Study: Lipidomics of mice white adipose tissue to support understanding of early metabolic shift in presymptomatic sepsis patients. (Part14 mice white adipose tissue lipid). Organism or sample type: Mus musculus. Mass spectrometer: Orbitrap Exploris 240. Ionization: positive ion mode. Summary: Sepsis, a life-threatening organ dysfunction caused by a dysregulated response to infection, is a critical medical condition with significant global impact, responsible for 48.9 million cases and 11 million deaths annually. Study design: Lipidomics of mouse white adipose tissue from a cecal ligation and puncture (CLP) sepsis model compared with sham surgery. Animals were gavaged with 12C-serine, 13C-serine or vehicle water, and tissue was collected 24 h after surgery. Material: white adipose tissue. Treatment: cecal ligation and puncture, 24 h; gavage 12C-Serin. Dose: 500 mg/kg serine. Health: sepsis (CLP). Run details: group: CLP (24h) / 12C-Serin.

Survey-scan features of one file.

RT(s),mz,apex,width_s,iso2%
40,804.492,3.5e5,4,-
40,342.243,2.5e5,3,-
40,530.343,2.3e5,3,-
41,219.712,1.2e6,12,-
41,399.070,7.6e5,4,-
41,425.311,5.6e5,4,-
41,314.196,4.8e5,5,-
41,220.146,4.6e5,5,-
41,304.263,3.2e5,3,-
41,440.358,2.4e5,5,-
41,501.382,2.4e5,3,-
41,498.803,2.4e6,4,-
41,996.600,1.5e6,5,22
41,445.636,1.2e6,6,-
41,483.647,1.1e6,10,-
41,438.416,4.1e5,6,-
42,627.385,1.1e6,7,-
42,348.201,9.8e5,6,-
42,250.178,7.2e5,5,-
42,211.169,2.6e5,4,-
42,438.322,2.0e5,3,-
43,228.196,1.9e6,6,-
43,304.175,1.8e6,5,-
43,439.101,1.3e6,5,-
43,287.149,1.1e6,5,-
43,332.207,9.1e5,5,-
43,309.131,5.5e5,4,-
43,372.238,4.8e5,5,-
43,377.192,4.1e5,5,-
43,249.105,3.8e5,4,-
43,214.918,3.5e5,5,-
43,326.163,3.1e5,4,-
43,308.028,1.7e6,4,-
43,263.085,9.6e5,5,-
43,310.026,7.4e5,4,-
43,500.379,7.3e5,5,-
44,421.317,1.4e6,3,-
44,463.364,1.3e6,4,-
44,299.062,1.1e6,4,-
44,255.159,5.4e5,3,-
45,446.254,2.2e6,5,-
45,619.283,2.2e6,3,-
45,587.312,1.4e6,3,-
45,519.320,6.5e5,4,-
45,486.266,5.5e5,5,-
45,628.388,4.9e5,8,-
45,263.121,4.3e5,5,-
45,217.122,3.6e5,6,-
45,558.421,3.4e5,6,-
45,473.264,2.4e6,3,-
45,203.086,2.4e6,4,-
45,640.393,1.8e6,5,-
45,514.297,1.7e6,5,69
45,472.290,1.3e6,4,-
45,441.208,1.2e6,3,-
45,341.089,9.8e5,3,-
45,483.249,9.5e5,4,-
45,277.107,9.0e5,3,-
45,279.123,9.0e5,3,-
45,500.302,8.0e5,4,-
45,297.105,6.6e5,5,-
45,910.492,6.6e5,4,-
45,227.448,5.4e5,5,-
46,325.027,1.9e6,3,-
46,297.133,1.3e6,4,-
46,680.292,1.3e6,3,-
46,735.358,9.9e5,4,-
46,585.338,9.7e5,4,-
46,540.029,7.3e5,6,-
46,225.043,6.2e5,5,-
46,398.342,5.6e5,5,-
47,443.206,5.7e5,3,-
47,431.206,4.8e5,4,-
47,208.072,1.6e6,3,-
47,530.311,1.0e6,3,-
47,458.289,7.7e5,3,-
47,312.040,6.0e5,3,-
47,546.270,5.7e5,2,-
47,502.280,4.2e5,5,-
48,367.104,7.4e5,3,-
48,295.101,7.3e5,3,-
48,228.269,7.0e5,3,-
48,274.274,3.8e5,3,-
48,581.139,4.8e5,3,-
48,357.023,3.2e5,3,-
48,343.133,3.0e5,3,-
48,272.259,2.6e5,3,-
49,355.070,1.6e6,4,19
49,219.187,3.6e5,3,-
49,429.227,3.0e5,3,-
49,471.185,3.0e5,3,-
49,413.073,2.4e5,5,-
50,390.219,2.3e6,3,-
50,214.253,3.9e5,3,-
50,317.130,3.4e5,3,-
50,373.080,2.7e5,6,-
50,436.149,2.6e5,4,-
50,202.180,2.5e5,5,-
50,809.539,2.4e5,5,-
50,405.524,2.2e5,3,-
